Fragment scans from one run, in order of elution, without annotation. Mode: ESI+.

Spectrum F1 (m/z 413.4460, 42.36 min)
398.4579   2336
397.4304   9999
380.6575   723
362.7278   532
359.4355   1174
358.4217   3554
357.4268   2939
353.2468   518
341.4019   1808
337.3503   1261
326.6652   754
288.3333   484
270.3248   715
175.1918   495

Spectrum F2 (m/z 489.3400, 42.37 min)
489.3445   2732
433.2776   9999
433.2112   366
432.2740   3169
377.2150   9916
376.2121   6450
375.2092   987
321.1532   276
320.1466   328
269.1854   204
140.1434   222
139.1120   316
123.1169   308
109.1009   371

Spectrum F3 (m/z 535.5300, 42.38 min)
520.5255   527
519.3477   5795
518.5232   1461
517.6615   4145
503.3341   2116
490.5586   3933
489.4735   1329
480.6916   317
479.4709   9999
475.6560   897
462.7874   233
447.7893   348
423.4953   728
281.2279   1341

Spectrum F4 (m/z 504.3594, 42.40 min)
487.5308   7671
472.5625   348
469.6640   407
468.7210   590
448.4478   9999
447.4769   4186
444.4913   1042
441.4966   423
406.4910   479
392.3567   791
391.4097   873
280.9835   392
264.2562   534
199.2564   1187

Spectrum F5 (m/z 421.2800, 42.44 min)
421.2854   9999
403.2750   280
376.2589   94
351.2063   300
350.1993   5590
322.1634   155
321.1596   445
309.1599   3762
308.1521   2922
251.0814   2422
239.0819   122
238.0735   83
137.0792   63
136.0757   620

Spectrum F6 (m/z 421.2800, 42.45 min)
389.4464   437
376.4409   1652
351.3062   1734
350.3285   9999
321.2888   981
309.9253   847
309.2875   9468
308.3003   3852
251.2133   507
137.1535   576
136.0828   1437

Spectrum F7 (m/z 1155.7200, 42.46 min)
1125.1904   3243
1121.2228   2602
1098.2549   3415
1081.7068   9999
1077.3959   4355
1044.1664   5201
1036.1472   5225
1029.7869   5628
954.0609   2494
883.8015   3085
763.9589   2461
631.7345   6329
615.7770   3128
565.5781   3224

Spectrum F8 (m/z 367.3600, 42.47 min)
311.3364   9999
309.3679   4258
253.2941   1035
241.2259   6847
225.2767   1069
212.2027   784
209.2558   2022
205.2383   2297
171.1451   1797
167.1465   1365
157.1621   940
123.1283   2170

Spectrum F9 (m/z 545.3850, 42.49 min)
528.5261   529
527.6983   4863
526.6578   2156
509.5806   841
500.6951   1117
490.8326   1517
489.5059   9999
488.5360   2832
487.7796   1395
485.7926   737
468.8194   463
459.7149   462
263.2757   487
217.2293   592

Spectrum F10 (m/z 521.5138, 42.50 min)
504.5813   1601
503.6130   9999
491.6526   835
489.6975   334
485.7326   556
475.5773   397
465.5233   1766
464.6834   341
463.5410   1169
447.4549   407
237.2445   632
227.2717   393
211.1829   409
209.1407   288

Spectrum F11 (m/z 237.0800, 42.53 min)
237.0826   526
195.0361   9999
152.9892   308
134.9786   1079
116.9681   9325
98.0967   101

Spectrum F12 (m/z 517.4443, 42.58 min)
502.5411   1413
499.6057   1322
461.3394   809
406.0272   540
405.4051   9999
363.4184   1531
251.2561   192

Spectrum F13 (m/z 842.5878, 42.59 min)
786.3965   3059
730.3303   1391
482.2368   2413
481.2310   2359
384.2603   2334
383.2567   1800
370.1861   5014
369.1832   5400
362.2787   2737
361.2732   2379
284.3302   996
184.0733   9999
181.0265   1005
120.9661   2035

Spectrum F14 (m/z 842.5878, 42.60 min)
825.8523   684
824.8251   9999
808.8511   4357
806.8303   976
786.6707   5219
785.8961   716
730.7628   1114
728.7469   892
688.6935   853
657.7924   4804
482.4195   5024
481.4463   4235
370.2993   823
184.1546   724

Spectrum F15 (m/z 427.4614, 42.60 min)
409.3455   738
371.2574   436
371.1045   443
239.1641   5336
233.1537   9999
221.1533   1615
217.1221   552
193.1588   501
177.0920   796
173.0955   447
165.0911   1282
149.0596   405
109.1011   496
95.0858   770

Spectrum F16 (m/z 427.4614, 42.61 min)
409.5023   3249
372.3109   212
371.3539   9999
369.4428   248
367.4277   430
315.3017   701
297.3539   341
287.2975   443
269.2926   1490
233.2367   2330
221.2060   2219
217.2668   467
185.0712   210
129.0885   280

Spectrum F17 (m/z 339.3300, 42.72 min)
283.2761   2854
268.0971   9999
199.2508   1076
185.0545   576
181.1935   742
179.1783   2088
167.2117   2344
165.9256   387
165.1692   2820
151.1801   4516
81.1038   3742

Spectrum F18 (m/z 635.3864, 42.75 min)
635.3858   1310
579.3235   3305
523.2612   2179
513.3132   293
457.2505   9999
429.2192   1061
401.1880   8378
373.1572   487
363.1719   131
345.1255   1587
161.0962   427

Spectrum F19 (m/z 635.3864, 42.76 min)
617.6716   150
580.1613   552
579.4839   9999
523.4570   525
513.4881   1031
457.4334   3112
401.3496   290

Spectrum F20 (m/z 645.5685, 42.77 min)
628.3801   682
627.5370   298
589.3446   259
558.4632   9999
540.4425   443
363.1758   323
292.2027   1146
291.0436   242
140.1433   309
123.1175   345
109.1012   438
95.0858   225

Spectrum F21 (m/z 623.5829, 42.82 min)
606.7182   556
605.5656   1587
591.7455   147
587.7482   116
578.7737   285
567.4702   2812
565.7343   307
563.5570   344
548.6253   223
547.6764   4016
511.4888   350
287.1165   389
286.2918   9999
228.2612   335

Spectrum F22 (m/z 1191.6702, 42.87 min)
900.5820   763
542.3003   682
394.2630   389
392.2473   312
380.2473   1344
279.0388   3501
261.0281   9999
219.0173   542
201.0070   696
194.9962   329
185.0121   405
170.9965   1532
158.9965   652
98.9754   409

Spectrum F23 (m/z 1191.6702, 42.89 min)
1173.9482   1637
1148.0043   122
988.9552   158
901.8218   249
900.8281   9999
882.8367   509
780.7134   881
762.7917   283
662.6036   258
644.5139   115
542.4225   2412
452.5406   124
380.3453   231
261.0726   108

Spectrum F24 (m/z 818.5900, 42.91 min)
801.6979   349
800.8093   9999
784.9343   2863
783.9354   203
782.8116   398
742.8519   176
706.8669   254
704.7960   219
633.8556   991
482.4230   1937
481.5038   2063
458.5008   818
457.3918   657
184.1099   1138

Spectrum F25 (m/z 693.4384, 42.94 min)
693.4288   549
675.4163   162
665.4320   2447
637.3620   253
635.3841   1074
581.3034   477
579.3226   1252
535.2921   157
525.2405   445
523.2606   290
457.2496   1265
401.1874   608
185.0782   175
184.0732   9999

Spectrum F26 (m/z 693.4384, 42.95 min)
676.7475   444
675.7255   4631
674.8735   1075
665.6768   2673
657.7927   275
647.7131   280
637.5709   2995
636.6597   737
635.5726   9999
633.9207   349
619.7448   476
581.6194   599
580.8939   270
184.2270   1752

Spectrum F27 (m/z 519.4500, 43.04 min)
504.6561   4813
503.6762   9999
502.8163   809
501.7105   1248
463.5309   534
447.6590   1780

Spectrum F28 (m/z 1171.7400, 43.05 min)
1154.1823   5098
1086.9434   4431
1084.7001   5254
1060.3396   4179
1050.9928   4794
991.8870   5051
986.2556   5233
970.7318   4044
880.9341   9999
829.6122   6088
803.8655   5670
765.3998   5745
544.4579   3986
469.5167   8041

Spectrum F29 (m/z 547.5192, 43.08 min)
547.5203   1391
531.4963   1120
530.4941   510
514.4699   1114
513.4676   701
512.4824   232
376.3938   525
228.2152   999
227.2117   2873
211.1885   3803
210.1852   9999
123.1169   251
109.1012   306
95.0856   444

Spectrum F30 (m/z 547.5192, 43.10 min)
531.6620   9667
530.6763   9086
529.7786   780
513.7179   748
512.7006   550
503.4428   6860
492.5190   414
490.5860   359
488.5451   369
447.4860   378
228.2471   1277
227.2654   3056
211.2616   3894
210.2418   9999

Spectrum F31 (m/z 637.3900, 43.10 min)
637.3947   6752
581.3310   9008
580.3268   1911
525.2731   2527
524.2647   1114
459.2570   9999
458.2536   8188
457.2498   2068
431.2284   729
430.2215   671
403.1940   4804
402.1912   5317
401.1877   1894
135.0805   1205

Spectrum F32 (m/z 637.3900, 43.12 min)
619.7686   958
618.9060   277
591.5306   226
582.3063   272
581.4641   9999
580.5355   1672
579.5953   312
563.5446   612
525.4676   549
515.5273   388
507.3560   684
459.3918   1079
458.3956   742
457.4084   252

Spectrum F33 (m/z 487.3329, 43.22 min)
470.5371   327
459.6843   104
458.6717   283
452.7361   108
451.6627   164
445.6554   103
432.3971   497
431.4547   9999

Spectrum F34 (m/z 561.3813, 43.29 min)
544.7648   1200
543.6966   9999
542.7591   3091
529.7568   429
525.5056   987
516.8077   682
515.7854   873
505.5352   1706
503.6935   1559
502.7454   538
476.6636   469
475.7760   371
461.7696   457
447.7080   374

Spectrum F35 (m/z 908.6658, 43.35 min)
891.7338   2754
890.0427   102
823.7162   107
681.6964   111
559.6011   186
531.5784   119
515.4827   392
487.5450   372
387.3250   180
359.3791   115
255.3187   9999
227.8451   473
227.2208   7280

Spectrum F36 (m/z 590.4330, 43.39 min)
573.5886   6677
572.6747   9999
571.7115   3006
555.5816   784
554.6504   984
548.4514   727
544.6865   871
534.2257   3055
532.6815   1507
531.7256   2154
530.6794   1190
527.6782   979
503.5122   2769
478.6730   787

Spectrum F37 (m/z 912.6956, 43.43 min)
895.9026   834
894.7881   319
827.8152   376
825.9734   104
792.8666   116
431.4582   110
387.4355   557
359.4423   406
255.9882   1319
255.3190   9999
227.9456   997

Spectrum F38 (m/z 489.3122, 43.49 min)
472.4915   170
470.6813   261
434.0928   814
433.3715   9999

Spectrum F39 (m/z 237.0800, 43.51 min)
237.0831   1428
195.0360   9999
152.9891   200
134.9786   724
116.9681   5117

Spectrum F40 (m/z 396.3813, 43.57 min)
355.4220   586
340.4015   9999
339.3887   4616
322.6953   1207
285.9083   659
285.0975   7016
269.2362   745
137.1648   565
129.1704   1983
113.1350   1567

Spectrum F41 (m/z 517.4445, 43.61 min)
502.5653   1146
405.4730   9999
251.3002   168

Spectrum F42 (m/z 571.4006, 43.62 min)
563.0833   1678
554.6090   1978
553.6431   9999
552.7465   5128
539.6259   729
535.6796   1048
527.6126   1037
525.6819   677
515.5222   2439
514.5612   1739
513.6181   1576
511.6520   1099
497.7422   618
482.6535   988

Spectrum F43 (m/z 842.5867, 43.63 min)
682.8209   364
659.5026   402
556.2564   402
482.2353   2568
481.2327   2575
393.3184   369
368.8065   396
362.2733   463
361.2712   431
335.8453   438
186.2370   369
184.8886   359
184.0734   9999
149.0039   380

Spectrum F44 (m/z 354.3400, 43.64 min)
336.3615   195
322.3109   448
296.2948   9999
284.2948   1642
280.2997   580
254.2842   189
163.1329   126
119.0703   119
103.0755   2673
95.0856   132

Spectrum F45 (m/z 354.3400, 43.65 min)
337.3645   5541
321.3951   358
309.3058   1105
298.3423   296
297.1926   2612
291.3402   452
283.3479   250
282.3126   561
276.7607   233
267.1024   223
253.8495   186
175.9208   272
175.1836   7050
103.1226   9999

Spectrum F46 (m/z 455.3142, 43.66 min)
425.6989   3244
420.6592   2173
419.4951   2358
399.4239   9999
398.4665   5849
397.4796   3736
395.4780   5181
353.4239   4539
329.4066   2056
315.3869   2396
245.2789   9561
188.1322   2354
149.1771   2062
140.1497   6465

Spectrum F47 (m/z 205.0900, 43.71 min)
188.9540   315
178.0858   1645
177.2231   2712
163.9513   1384
163.1598   3535
159.0097   524
149.1674   9999
145.1884   1471
135.1460   1505
109.0665   1103
104.0110   300
99.0060   1190
95.1339   951
92.0063   328

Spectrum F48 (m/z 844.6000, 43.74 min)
827.7429   1083
826.8024   9999
810.8535   3344
785.8574   471
784.9764   578
759.6504   555
732.8317   818
730.7384   1371
724.7268   793
690.8822   551
659.7867   7446
584.7133   609
562.7210   525
283.1214   931

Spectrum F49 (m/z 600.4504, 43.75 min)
583.6652   2739
582.7739   9999
581.7812   3597
558.6942   1567
544.6648   3084
543.6055   2417
542.7170   1258
540.8209   1177
515.7211   1111
513.4832   6227
502.6663   1138
427.6712   914
376.4166   1320
360.3095   2793

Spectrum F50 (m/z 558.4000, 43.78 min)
513.3493   9999
502.4344   390
502.3171   802
501.3131   270
457.2868   5205
446.2537   636
445.2505   430
140.1435   1019

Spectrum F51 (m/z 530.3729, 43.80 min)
513.5082   7201
512.6022   9999
511.6712   2181
503.7173   1114
498.5309   4500
496.7498   765
494.4644   1037
474.4406   3518
470.5440   1893
458.5578   1059
457.5268   903
449.5215   600
444.7473   751
430.7911   680

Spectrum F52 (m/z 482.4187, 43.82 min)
466.4708   713
424.4897   9999
422.8197   1130
378.4162   1065
368.4126   1096
309.0501   5678
214.2111   4564
196.1956   844
154.1408   2402
140.1253   877
139.1594   1277
138.1467   1483
137.1215   1979
136.1375   1033

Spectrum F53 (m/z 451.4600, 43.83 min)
432.6905   2237
423.7451   1278
408.7734   611
395.4744   7948
394.7120   934
393.6616   2026
365.7029   509
363.4070   921
169.1324   474
155.1809   8993
151.1881   1082
140.8217   1077
140.1849   9999
138.1584   530

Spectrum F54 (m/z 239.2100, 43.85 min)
223.0779   232
222.2509   2461
221.2617   9999
197.1306   449
196.2402   1203
181.2158   239
179.1271   311
178.2214   240
177.1351   236
139.1582   1535
138.1653   1299
132.9961   229
125.1070   510
124.1478   1878

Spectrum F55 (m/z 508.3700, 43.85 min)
490.4694   2298
472.4632   403
314.3416   9999
183.1484   267
177.1639   137
151.1485   399
137.1320   314
125.1333   164
123.1168   424
111.1170   253
110.1042   207
109.1011   715
97.1014   208
95.0856   265

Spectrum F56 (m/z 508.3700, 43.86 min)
498.7990   461
493.6686   649
489.6717   5646
475.7032   682
473.5063   869
471.7226   924
466.2633   495
462.6865   2864
461.8556   1420
451.4778   1311
450.6516   1328
315.0474   9999
165.1565   453
151.1368   852

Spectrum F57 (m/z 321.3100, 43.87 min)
305.0617   1258
304.2924   9999
208.1432   819
191.2039   4873
177.8597   1304
177.2031   5102
168.0279   776
165.2088   3798
123.1242   8432
97.1185   9389
95.1150   5834

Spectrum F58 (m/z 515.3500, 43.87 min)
515.3565   5366
459.2935   9999
458.2903   2766
457.2881   157
443.3860   118
403.2361   393
403.1968   421
402.2275   318

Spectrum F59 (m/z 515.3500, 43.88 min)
498.5614   114
497.5613   619
459.4429   9999
458.4663   2883
457.4710   259
442.5200   108
403.4191   114

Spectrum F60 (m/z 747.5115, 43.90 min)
710.3707   144
463.2184   646
451.1475   130
393.3204   150
355.8759   137
341.6993   163
320.7570   167
309.2816   172
185.0770   1019
184.0733   9999
149.0578   132
140.1450   140
125.0003   249
106.9161   155

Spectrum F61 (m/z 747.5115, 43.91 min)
730.8231   4018
729.8447   9999
729.1644   4293
711.7246   2138
689.6805   3655
688.7567   2231
687.8234   3780
671.7010   1712
662.4652   2165
649.7065   2421
635.7657   1913
634.7930   1886
339.3733   1986
184.0989   5771

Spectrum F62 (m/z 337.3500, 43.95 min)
320.3900   6441
301.7140   1900
281.3131   1612
216.8215   1584
213.1996   1759
167.2060   1396
153.9206   1489
151.1619   8052
141.1876   2637
137.1659   6733
125.0287   3571
123.1285   8227
109.1451   9999
99.0780   1938

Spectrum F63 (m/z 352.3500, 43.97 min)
269.1069   2041
255.1076   1470
213.0591   1009
212.2520   9999
184.2268   4250
142.1853   2047
123.1411   1171
80.9917   933

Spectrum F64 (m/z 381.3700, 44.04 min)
364.4007   9999
354.1828   1379
325.3916   5737
296.2582   1185
295.1819   1115
279.3378   2649
253.8301   1400
181.1576   1109
157.2059   1554
152.0159   1059
139.1536   1852
125.1383   2164
123.1664   3464
111.1429   2986

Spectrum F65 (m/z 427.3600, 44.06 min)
410.6581   515
396.8672   120
383.6541   114
367.3589   559
337.7419   134
314.7631   117
305.3342   170
297.3684   141
241.1180   144
217.2388   9999
189.1864   1178

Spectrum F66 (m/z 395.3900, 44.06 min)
378.3966   743
377.4522   3913
340.1422   198
339.2982   9999
337.4168   311
311.2137   164
269.3016   103
205.1256   115
177.2158   123
165.1792   210
163.1654   159
149.1403   469
137.1448   141
123.1458   318

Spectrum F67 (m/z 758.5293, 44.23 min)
741.5056   652
740.6198   2590
699.7386   1388
698.7588   867
646.6965   1086
645.8434   485
617.7147   4060
617.0695   572
573.6448   9999
503.1758   2883
429.1876   1550
341.1494   475
281.1400   2082
184.1361   5424

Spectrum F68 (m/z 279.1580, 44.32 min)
205.0888   9999
167.1338   150
149.8186   103
149.0487   1609

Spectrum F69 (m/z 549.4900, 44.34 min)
532.6497   162
531.6399   1300
530.6592   214
513.7474   108
493.9953   537
493.3921   9999
489.5669   280
437.3636   273
321.3975   239

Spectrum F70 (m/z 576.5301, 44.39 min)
559.7134   352
558.6686   894
557.7569   377
544.7900   137
519.7643   260
518.6235   169
517.6677   179
465.5461   991
464.5559   9999
352.3910   1277
309.3736   656
197.1954   162

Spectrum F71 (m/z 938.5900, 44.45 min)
921.0251   2885
920.2946   1029
904.8744   550
903.8112   615
902.9803   926
886.3693   534
878.9176   1000
862.8970   642
854.7157   1265
853.6946   9999
826.9496   654
825.8495   772
792.7545   536
719.3906   521

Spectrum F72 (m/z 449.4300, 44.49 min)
432.5288   1935
393.3858   9999
391.4217   2744
389.4265   1683
361.3893   1008
193.1403   1722
177.2116   1058
165.1776   2482
163.2001   1547
151.1331   3237
137.0864   1792
123.1192   6636
109.1303   1861
95.1211   1046

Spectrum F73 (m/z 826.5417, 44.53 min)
808.7916   9853
792.8550   846
768.8148   1029
767.8350   1139
766.9166   679
749.7788   555
739.8094   1272
727.7886   395
714.8463   2280
713.8513   1416
641.7385   2254
602.6149   823
601.7621   536
184.1682   9999

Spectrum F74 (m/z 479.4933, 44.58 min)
461.5618   7211
434.4886   2418
433.4962   468
424.4997   132
423.4242   3086
381.4456   158
367.3335   191
195.2510   134
177.2135   114
169.2133   188
140.1619   9999
138.0719   119
137.1826   127
123.0933   221

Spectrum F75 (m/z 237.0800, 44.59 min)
237.0832   1350
195.0361   9999
152.9892   212
134.9786   777
116.9681   5209

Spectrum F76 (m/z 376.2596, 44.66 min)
344.3097   2946
340.2571   2102
328.2875   1656
302.3503   5685
293.3602   9999
291.1100   2432
264.2820   1548
209.2611   2306
189.2048   2126
175.2101   3659
165.1945   2848
151.1761   2092
135.1618   6419
124.1219   2076

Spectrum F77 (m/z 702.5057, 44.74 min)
685.7446   523
684.7780   1014
683.7814   398
657.7268   152
646.3441   145
644.6944   224
643.6339   363
604.7117   219
590.7540   202
517.5483   252
516.6844   276
503.3728   207
364.3914   495
184.1385   9999

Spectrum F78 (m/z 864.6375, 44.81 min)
847.9039   9999
847.0500   2262
805.8286   1409
787.7804   557
722.6619   610
679.7715   276
665.7363   480
637.4898   271
531.5742   284
515.5613   776
487.5040   1374
485.3802   585
387.4105   271
255.9277   2964

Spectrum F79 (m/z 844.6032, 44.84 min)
835.8374   404
826.8066   9999
810.8226   3310
808.8878   651
731.8990   437
730.7610   889
690.6525   1261
659.8402   4201
484.3851   2351
483.3892   1925
482.4739   3669
481.3873   3454
227.2634   1351
184.2009   455

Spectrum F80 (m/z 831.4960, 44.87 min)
823.0607   160
814.6458   136
813.8970   353
813.0453   116
746.7705   162
646.8290   203
589.7106   570
575.5145   215
571.7045   3823
549.6989   3945
283.8265   869
283.1369   9999
265.1207   207
227.2720   107

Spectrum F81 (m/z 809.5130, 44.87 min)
770.3358   653
747.6100   576
541.4198   1066
498.7569   551
400.7786   575
311.2973   1059
283.2643   947
260.9104   588
255.2311   1366
227.1996   1163
195.9342   581
185.0763   1186
184.0732   9999
146.9805   1050

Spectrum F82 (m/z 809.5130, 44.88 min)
800.8948   4924
792.9036   1339
791.8892   9999
751.8707   2322
750.7936   8271
749.8933   2152
735.8329   2250
724.6635   7426
668.8489   2341
651.7504   1514
626.8757   1728
624.8528   2141
227.2791   1858
184.2180   2464

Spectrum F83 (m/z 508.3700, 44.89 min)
491.4992   2715
489.7447   6329
480.6647   586
476.6559   947
472.7206   1852
471.7327   810
463.5406   971
461.8227   963
460.6596   741
448.6591   1453
447.6552   640
444.6510   643
352.6999   534
315.1808   9999

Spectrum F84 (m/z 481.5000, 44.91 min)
481.5016   745
142.1501   309
141.1467   4899
140.1434   9999
140.1103   129
123.1167   120

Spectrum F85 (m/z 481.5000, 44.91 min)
466.5712   9999
453.6706   290
448.7001   178
425.5222   263
424.5189   236
421.4258   143
409.6684   105
142.1406   247
141.1545   3857
140.1738   8402

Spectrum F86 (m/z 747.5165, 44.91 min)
688.4535   615
649.5002   224
604.3094   177
564.4678   2527
529.4553   217
463.2151   246
453.8051   185
298.0019   181
240.2200   195
220.7658   233
215.8427   162
185.0769   1431
184.0731   9999
105.9172   194

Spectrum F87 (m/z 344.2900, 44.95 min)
329.3626   1704
327.3702   9999
309.3649   995
300.2561   1324
289.1470   2705
288.2124   595
259.2015   517
256.0422   527
255.1693   2651
250.1648   519
241.8017   740
190.8926   649
149.1936   510
137.1370   491

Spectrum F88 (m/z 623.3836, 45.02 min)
623.3887   200
567.3232   2632
511.2609   9999
455.1980   5873
399.1359   855

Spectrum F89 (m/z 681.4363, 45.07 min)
664.8085   1375
663.7814   9999
662.7394   4248
636.7402   1087
625.6526   3247
624.7252   1976
623.7426   3259
620.7812   1501
617.7814   1195
607.6127   1354
593.7786   1110
569.6432   7374
551.5770   1237
184.1168   1757

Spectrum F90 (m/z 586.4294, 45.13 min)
569.6697   3300
568.6561   9999
567.7012   2739
550.8331   1250
541.6934   994
540.7110   489
531.2251   522
530.5314   3680
529.8226   643
528.6057   1702
523.6938   810
512.6668   635
455.3834   632
320.2909   1720

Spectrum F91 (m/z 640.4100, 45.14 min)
623.7260   6010
622.7399   9999
621.7528   1105
596.7614   969
584.5953   2536
582.6959   2805
580.6517   1289
577.7589   1279
576.9610   661
568.7305   1687
564.6707   681
559.8064   857
550.8704   927
528.7316   854

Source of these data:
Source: Homo sapiens
Instrument: LTQ Orbitrap Velos
Study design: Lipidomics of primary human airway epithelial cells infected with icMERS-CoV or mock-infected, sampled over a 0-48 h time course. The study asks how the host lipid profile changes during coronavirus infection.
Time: 12 h
Treatment: icMERS-CoV infection
Method: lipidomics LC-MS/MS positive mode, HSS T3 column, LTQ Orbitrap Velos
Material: primary human airway epithelial cells
Project: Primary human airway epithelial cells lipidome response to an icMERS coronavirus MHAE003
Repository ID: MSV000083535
